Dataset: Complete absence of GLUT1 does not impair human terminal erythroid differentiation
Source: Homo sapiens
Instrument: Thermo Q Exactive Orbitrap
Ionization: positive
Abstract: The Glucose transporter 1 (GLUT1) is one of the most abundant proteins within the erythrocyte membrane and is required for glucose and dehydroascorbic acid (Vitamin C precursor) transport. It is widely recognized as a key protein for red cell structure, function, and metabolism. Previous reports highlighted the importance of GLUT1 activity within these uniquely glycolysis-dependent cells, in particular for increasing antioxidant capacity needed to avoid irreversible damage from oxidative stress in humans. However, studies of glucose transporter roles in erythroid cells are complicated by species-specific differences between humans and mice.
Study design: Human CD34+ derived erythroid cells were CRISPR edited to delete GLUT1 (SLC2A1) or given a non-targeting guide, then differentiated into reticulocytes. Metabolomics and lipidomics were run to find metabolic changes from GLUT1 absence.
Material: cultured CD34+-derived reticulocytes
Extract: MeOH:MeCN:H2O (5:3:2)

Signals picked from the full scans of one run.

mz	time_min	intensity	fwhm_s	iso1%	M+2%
300.2891	2.61	4.8e4	3	-	-
282.1357	2.61	3.1e4	4	35	-
311.1257	2.61	1.6e4	6	-	-
96.9222	2.61	9.4e3	35	-	-
164.1432	2.61	7.3e3	9	-	-
480.3075	2.61	2.8e4	5	28	-
563.2642	2.61	2.2e4	4	-	-
184.8886	2.61	1.4e4	43	-	-
222.1121	2.61	1.4e4	66	-	-
663.4653	2.61	1.1e4	4	-	-
199.0937	2.61	1.0e4	40	-	-
792.5863	2.61	6.8e3	7	-	-
267.1562	2.61	6.2e3	10	-	-
711.5393	2.61	5.7e3	5	-	-
614.4824	2.62	6.7e4	4	31	9
732.5520	2.62	6.1e4	37	-	-
82.9455	2.62	4.0e4	48	-	-
658.5084	2.62	3.6e4	4	39	-
162.9067	2.62	2.8e4	35	-	-
690.5051	2.62	2.6e4	18	40	-
619.4378	2.62	2.2e4	4	-	-
812.5402	2.62	1.7e4	11	-	-
772.5487	2.62	9.5e3	20	-	-
749.5287	2.62	7.9e3	9	-	-
783.5158	2.62	7.9e3	8	-	-
221.9935	2.62	6.6e3	6	-	-
170.1537	2.62	6.0e3	5	-	-
839.5577	2.62	5.9e3	6	-	-
800.6475	2.62	5.1e3	5	-	-
769.5555	2.63	1.0e5	29	-	-
610.1828	2.63	6.3e4	12	54	41
390.3125	2.63	2.4e4	3	-	-
375.3082	2.63	9.5e3	4	-	-
150.1025	2.63	7.0e3	4	-	-
249.9147	2.63	6.5e3	10	-	-
628.1927	2.63	6.3e3	4	-	-
536.1644	2.63	5.7e3	8	-	-
526.4304	2.64	2.0e5	4	30	5
570.4564	2.64	1.1e5	4	31	-
575.4118	2.64	3.7e4	4	36	-
379.3312	2.64	2.2e4	2	-	-
544.3387	2.64	1.8e4	6	-	-
712.4871	2.64	7.9e3	12	-	-
382.2709	2.64	6.9e3	15	-	-
403.7419	2.64	6.9e3	24	-	-
97.5148	2.64	5.7e3	3	-	-
487.3596	2.65	1.3e5	4	30	5
531.3858	2.65	5.9e4	4	28	-
520.3387	2.65	3.1e4	6	34	-
510.4354	2.65	2.7e4	4	-	-
200.9720	2.65	1.2e4	35	-	-
554.4613	2.65	1.1e4	3	-	-
114.0746	2.65	8.8e3	6	-	-
566.3211	2.65	6.1e3	3	-	-
128.9508	2.65	5.4e3	4	-	-
313.1538	2.66	1.2e4	4	-	-
134.0712	2.66	6.1e3	3	-	-
130.0498	2.66	5.1e3	8	-	-
377.3253	2.66	1.2e5	4	21	-
195.1224	2.66	6.1e4	3	-	-
123.0791	2.66	3.4e4	6	-	-
425.2861	2.66	2.2e4	3	-	-
239.1485	2.66	1.5e4	4	-	-
141.0850	2.66	8.4e3	3	-	-
542.3207	2.66	8.0e3	3	-	-
803.5353	2.66	7.3e3	18	-	-
121.0636	2.66	7.2e3	3	-	-
108.0559	2.66	6.7e3	4	-	-
81.0454	2.67	1.8e5	6	-	-
151.0963	2.67	1.0e5	3	-	-
422.3830	2.67	8.8e4	4	27	-
378.3569	2.67	8.4e4	4	21	-
466.4094	2.67	4.6e4	4	31	-
334.3307	2.67	2.4e4	5	-	-
421.3513	2.67	2.2e4	4	-	-
812.5081	2.67	1.3e4	18	-	-
817.5785	2.67	6.9e3	17	-	-
147.9772	2.67	6.1e3	4	-	-
135.0664	2.67	5.2e3	3	-	-
350.3257	2.68	1.4e5	4	23	-
311.2549	2.68	1.2e5	5	19	-
333.2991	2.68	6.5e4	5	24	-
248.0584	2.68	3.4e4	2	-	-
182.9616	2.68	3.3e4	40	-	-
190.0710	2.68	2.2e4	3	-	-
107.0706	2.68	2.1e4	5	-	-
299.0785	2.68	1.2e4	2	-	-
427.3885	2.68	1.1e4	2	-	-
580.3598	2.68	7.5e3	2	-	-
823.6374	2.68	7.3e3	15	-	-
537.1483	2.69	2.3e5	2	48	29
355.0690	2.69	1.6e5	2	27	17
575.1040	2.69	1.2e5	2	46	38
519.1378	2.69	1.1e5	2	46	26
281.0502	2.69	3.9e4	2	-	-
224.0625	2.69	3.4e4	2	-	-
445.1189	2.69	3.3e4	3	-	-
149.0447	2.69	2.7e4	3	-	-
315.0922	2.69	2.3e4	2	-	-
178.9904	2.69	1.9e4	40	-	-
322.0770	2.69	1.4e4	3	-	-
298.0813	2.69	1.3e4	2	-	-
375.0946	2.69	1.3e4	2	-	-
597.4589	2.70	1.8e4	5	40	-
117.1388	2.70	7.6e3	30	-	-
575.4771	2.71	6.9e4	5	38	-
770.5603	2.71	3.5e4	29	-	-
730.4873	2.71	2.6e4	2	-	-
289.2730	2.71	1.7e4	12	-	-
369.2604	2.71	1.6e4	2	-	-
137.9640	2.71	7.3e3	28	-	-
666.6024	2.71	6.7e3	21	-	-
340.3568	2.71	3.1e4	4	-	-
735.4429	2.71	2.9e4	2	-	-
689.5577	2.71	2.7e4	29	49	-
224.1277	2.71	1.3e4	47	-	-
185.0764	2.71	9.9e3	39	-	-
744.5876	2.71	8.4e3	29	-	-
787.6618	2.71	7.3e3	25	-	-
783.5138	2.71	5.7e3	5	-	-
776.5159	2.71	5.1e3	6	-	-
768.5518	2.72	2.0e5	29	-	-
85.0767	2.72	1.8e5	5	-	-
140.0817	2.72	1.8e5	5	-	-
179.0925	2.72	1.2e5	3	-	-
111.0920	2.72	7.3e4	4	-	-
122.0714	2.72	7.3e4	3	-	-
368.4244	2.72	7.0e4	12	28	-
87.0923	2.72	5.9e4	5	-	-
126.1026	2.72	5.6e4	5	-	-
110.0716	2.72	4.3e4	5	-	-
97.0765	2.72	4.3e4	5	-	-
136.0868	2.72	4.2e4	3	-	-
95.0609	2.72	3.4e4	4	-	-
733.5556	2.72	2.9e4	31	-	-
137.0820	2.72	2.8e4	4	-	-
110.5220	2.72	2.7e4	7	-	-
128.1182	2.72	2.5e4	7	-	-
153.1132	2.72	2.3e4	9	-	-
207.0172	2.72	9.8e3	40	-	-
125.1073	2.72	9.4e3	11	-	-
100.0397	2.72	9.0e3	4	-	-
112.0508	2.72	8.7e3	11	-	-
711.5402	2.72	5.7e3	8	-	-
81.0454	2.73	2.3e5	3	6	-
786.4986	2.73	9.9e3	20	-	-
119.0898	2.73	9.8e3	53	-	-
720.5427	2.73	9.5e3	23	-	-
825.4802	2.73	8.5e3	25	-	-
792.5860	2.73	6.2e3	8	-	-
148.0966	2.73	5.8e3	19	-	-
731.6014	2.73	5.7e3	5	-	-
385.3456	2.74	1.0e4	4	-	-
354.3354	2.74	8.3e3	3	-	-
241.2032	2.74	7.9e3	22	-	-
862.4275	2.75	7.7e3	9	-	-
313.2730	2.75	6.6e3	9	-	-
601.4852	2.75	5.6e3	10	-	-
90.0555	2.75	5.4e3	7	-	-
762.5027	2.76	2.2e5	15	45	-
718.5364	2.76	7.1e4	25	46	-
784.4846	2.76	5.1e4	12	43	-
560.5004	2.76	3.4e4	8	-	-
116.1436	2.76	2.5e4	18	-	-
773.6227	2.76	1.2e4	41	-	-
778.4763	2.76	1.2e4	12	-	-
456.4150	2.76	1.0e4	5	-	-
771.5664	2.76	8.9e3	37	-	-
824.6483	2.76	8.4e3	29	-	-
111.5218	2.76	8.3e3	6	-	-
343.1308	2.76	7.6e3	15	-	-
824.5776	2.76	6.3e3	4	-	-
249.9148	2.76	6.1e3	3	-	-
842.4435	2.76	5.7e3	8	-	-
730.5352	2.76	5.2e3	5	-	-
256.2630	2.77	1.9e5	2	17	-
223.9880	2.77	9.9e4	43	-	-
393.3467	2.77	4.1e4	6	-	-
702.2114	2.77	8.2e3	21	-	-
767.5738	2.77	7.3e3	8	-	-
117.1024	2.77	5.9e3	12	-	-
647.5109	2.77	5.8e3	8	-	-
281.1644	2.77	4.8e3	8	-	-
379.3312	2.78	2.4e4	2	37	-
107.0607	2.78	9.9e3	4	-	-
538.5183	2.78	4.2e4	9	45	-
433.3395	2.78	3.0e4	5	28	-
407.3514	2.78	2.3e4	3	-	-
397.7237	2.78	2.2e4	15	-	-
520.5081	2.78	2.2e4	7	34	-
561.5038	2.78	1.6e4	8	-	-
461.3227	2.78	8.1e3	4	-	-
336.2771	2.78	7.7e3	24	-	-
140.9511	2.78	6.5e3	20	-	-
100.5104	2.79	9.2e3	30	-	-
282.2785	2.80	3.3e4	2	-	-
110.5220	2.80	2.3e4	5	-	-
228.2319	2.81	3.5e4	3	-	-
399.3575	2.81	1.7e4	2	-	-
270.2785	2.81	1.5e4	2	-	-
421.3396	2.81	1.5e4	2	-	-
789.5223	2.82	3.8e4	17	-	-
810.5000	2.82	1.7e4	15	61	-
411.0928	2.84	6.5e3	11	-	-
766.5364	2.84	2.0e5	18	46	-
457.3490	2.84	1.2e5	4	25	-
452.3936	2.84	9.9e4	5	28	-
788.5188	2.84	7.5e4	18	-	-
716.5504	2.84	2.5e4	2	-	-
195.1225	2.84	2.3e4	5	-	-
480.4251	2.84	1.5e4	4	-	-
398.2248	2.84	1.1e4	19	-	-
165.9908	2.84	7.7e3	32	-	-
239.1484	2.84	7.3e3	4	-	-
126.0914	2.84	6.9e3	35	-	-
579.4372	2.84	6.6e3	5	-	-
599.5015	2.84	4.9e3	5	-	-
408.3675	2.85	1.2e5	5	26	-
413.3229	2.85	1.0e5	5	23	-
391.3410	2.85	3.9e4	5	23	-
672.5241	2.85	3.4e4	2	-	-
436.3988	2.85	3.1e4	5	34	-
497.4232	2.85	2.2e4	5	-	-
622.4429	2.85	1.1e4	12	-	-
512.4151	2.85	8.0e3	22	-	-
257.1354	2.85	6.1e3	19	-	-
837.6034	2.85	5.9e3	8	-	-
369.2969	2.86	1.2e5	5	24	-
364.3413	2.86	6.1e4	5	24	-
81.0454	2.86	5.1e4	3	-	-
376.3179	2.86	2.5e4	3	-	-
111.5217	2.86	9.7e3	8	-	-
144.1017	2.86	8.0e3	33	-	-
130.5216	2.86	6.4e3	5	-	-
73.0292	2.86	5.7e3	10	-	-
325.2707	2.87	6.2e4	5	18	-
628.4982	2.87	4.9e4	2	35	-
151.0963	2.87	4.6e4	5	-	-
392.3725	2.87	3.1e4	5	-	-
354.3357	2.87	2.2e4	3	-	-
633.4535	2.87	1.4e4	2	-	-
348.3466	2.87	1.2e4	5	-	-
336.3253	2.87	1.1e4	2	-	-
225.1958	2.87	4.5e3	6	-	-
520.3387	2.88	1.1e5	7	33	6
205.0168	2.88	3.2e4	36	-	-
542.3207	2.88	2.9e4	7	39	-
427.3887	2.88	1.5e4	2	-	-
107.0706	2.88	1.4e4	4	-	-
512.4663	2.88	1.2e4	9	-	-
768.4889	2.88	1.1e4	14	-	-
315.1670	2.88	7.5e3	24	-	-
157.0833	2.88	7.3e3	32	-	-
224.0626	2.88	5.1e3	4	-	-
584.4721	2.89	6.2e4	3	35	-
589.4275	2.89	2.3e4	3	-	-
68.9943	2.89	6.5e3	17	-	-
367.3352	2.90	2.0e4	5	35	-
672.7781	2.90	9.6e3	2	-	-
137.0247	2.90	5.4e3	11	-	-
540.4460	2.90	7.9e4	3	35	-
400.3890	2.90	6.6e4	2	21	-
110.5220	2.90	3.3e4	15	-	-
545.4014	2.90	2.8e4	3	-	-
270.2786	2.90	2.6e4	3	-	-
109.0227	2.90	2.4e4	28	-	-
595.4324	2.90	7.6e3	2	-	-
146.1174	2.90	5.5e3	14	-	-
496.4198	2.91	7.7e4	3	-	-
501.3752	2.91	5.3e4	3	28	-
393.3467	2.91	3.2e4	3	-	-
415.3288	2.91	2.3e4	3	-	-
429.3180	2.91	1.4e4	11	-	-
524.4511	2.91	1.1e4	7	-	-
249.9149	2.91	4.8e3	4	-	-
724.5257	2.92	1.9e5	16	42	10
81.0454	2.92	1.2e5	4	-	-
716.5208	2.92	5.2e4	15	44	-
746.5080	2.92	4.9e4	22	47	-
113.9639	2.92	4.7e4	39	-	-
372.3465	2.92	2.1e4	2	-	-
200.9954	2.92	1.3e4	33	-	-
473.3441	2.92	1.2e4	9	-	-
619.3090	2.92	7.8e3	7	-	-
410.7313	2.92	7.1e3	6	-	-
780.5820	2.92	6.5e3	12	-	-
193.1585	2.92	5.6e3	4	-	-
98.9846	2.92	5.4e3	4	-	-
228.1955	2.93	2.5e4	2	-	-
408.3078	2.93	1.9e4	2	-	-
226.1798	2.93	1.9e4	2	-	-
97.5148	2.93	1.1e4	23	-	-
356.2929	2.93	5.6e3	3	-	-
169.9771	2.93	4.8e3	4	-	-
190.9015	2.94	1.1e4	44	-	-
174.9532	2.94	8.3e3	27	-	-
614.4116	2.94	7.1e3	2	-	-
517.3702	2.94	6.4e3	9	-	-
411.7395	2.94	5.0e3	5	-	-
142.1105	2.95	8.5e3	37	-	-
148.0966	2.95	5.9e3	3	-	-
347.3149	2.96	2.7e4	3	-	-
357.1463	2.96	1.5e4	11	-	-
111.5222	2.96	9.6e3	12	-	-
242.2474	2.96	9.2e3	3	-	-
575.2824	2.96	7.7e3	6	-	-
229.1362	2.96	7.5e3	19	-	-
685.4341	2.97	1.3e5	10	48	13
326.2837	2.97	1.8e4	4	-	-
214.1127	2.97	1.1e4	50	-	-
77.9995	2.97	9.7e3	19	-	-
531.2563	2.97	8.8e3	4	-	-
115.5739	2.97	8.5e3	30	-	-
301.1404	2.97	7.8e3	22	-	-
102.0747	2.97	6.4e3	22	-	-
769.5889	2.97	6.4e3	4	-	-
801.5541	2.97	6.2e3	8	-	-
775.6020	2.97	6.0e3	4	-	-
556.1726	2.97	5.8e3	3	-	-
854.5642	2.97	5.1e3	3	-	-
181.0142	2.97	4.0e3	5	-	-
163.9903	2.97	5.6e4	34	-	-
303.2887	2.97	1.5e4	5	-	-
381.3286	2.97	8.1e3	34	-	-
721.5047	2.97	5.1e3	5	-	-
391.3287	2.98	1.1e5	3	22	-
414.4045	2.98	1.8e4	2	-	-
122.9641	2.98	1.5e4	23	-	-
130.5333	2.98	1.0e4	19	-	-
154.9900	2.99	6.2e4	36	-	-
89.5073	2.99	5.9e4	30	-	-
182.9849	2.99	4.4e4	35	-	-
141.9584	2.99	2.2e4	43	-	-
107.9671	2.99	6.7e3	7	-	-
794.5017	2.99	6.5e3	5	-	-
186.9807	2.99	5.1e3	4	-	-
98.5125	3.00	1.3e5	35	-	-
708.5101	3.00	1.1e5	9	49	11
663.4522	3.00	8.4e4	9	49	12
680.4788	3.00	4.9e4	10	52	-
87.0047	3.00	7.3e3	8	-	-
170.1537	3.00	6.6e3	24	-	-
200.0929	3.00	6.4e3	4	-	-
129.1023	3.00	5.8e3	6	-	-
97.0765	3.01	6.9e4	5	-	-
383.3300	3.01	5.9e4	9	30	-
328.3202	3.01	3.5e4	3	-	-
131.9297	3.01	1.0e4	34	-	-
169.1445	3.01	8.0e3	6	-	-
139.1228	3.01	7.2e3	7	-	-
112.0953	3.01	7.1e3	4	-	-
172.1523	3.01	7.0e3	22	-	-
129.0658	3.01	6.7e3	3	-	-
137.1072	3.01	6.0e3	9	-	-
103.0870	3.01	5.9e3	4	-	-
139.0976	3.01	5.8e3	4	-	-
193.1309	3.01	4.8e3	8	-	-
593.4164	3.02	4.3e4	4	40	-
172.9561	3.02	2.7e4	33	-	-
151.0977	3.02	2.6e4	5	-	-
571.4346	3.02	1.3e4	3	-	-
284.2942	3.02	1.2e4	2	-	-
384.3466	3.02	1.1e4	4	-	-
112.0634	3.02	9.2e3	5	-	-
192.1240	3.02	8.2e3	7	-	-
128.9508	3.02	8.1e3	23	-	-
213.9825	3.02	7.6e3	20	-	-
267.1562	3.02	7.5e3	58	-	-
128.1070	3.02	6.1e3	21	-	-
243.1352	3.02	5.4e3	7	-	-
191.1278	3.02	5.1e3	5	-	-
479.2611	3.03	6.9e4	3	-	-
406.3282	3.03	2.2e4	3	-	-
138.9952	3.03	1.4e4	32	-	-
159.9690	3.03	9.9e3	31	-	-
213.1460	3.03	7.9e3	21	-	-
616.4924	3.03	6.2e3	3	-	-
409.3305	3.03	7.8e4	2	26	-
431.3123	3.03	6.4e4	2	34	-
955.5882	3.03	2.1e4	2	-	-
99.0142	3.03	9.6e3	23	-	-
206.0665	3.03	7.8e3	49	-	-
240.2318	3.03	5.5e3	3	-	-
70.0489	3.04	6.8e3	19	-	-
249.1845	3.05	2.5e4	3	-	-
90.0555	3.05	6.4e3	5	-	-
403.3564	3.06	1.6e4	4	-	-
367.3353	3.06	1.6e4	9	40	-
164.1432	3.06	7.0e3	21	-	-
385.3457	3.07	7.7e4	4	27	-
701.4084	3.07	7.6e3	9	-	-
137.0247	3.07	6.7e3	10	-	-
425.3380	3.08	8.8e4	3	29	-
557.0937	3.08	7.6e4	6	42	42
564.1956	3.08	6.3e4	6	49	31
281.0504	3.08	3.5e4	6	-	-
790.5599	3.08	2.0e4	7	57	-
519.1383	3.08	1.6e4	8	44	57
322.0771	3.08	1.5e4	6	-	-
455.3487	3.08	1.5e4	2	-	-
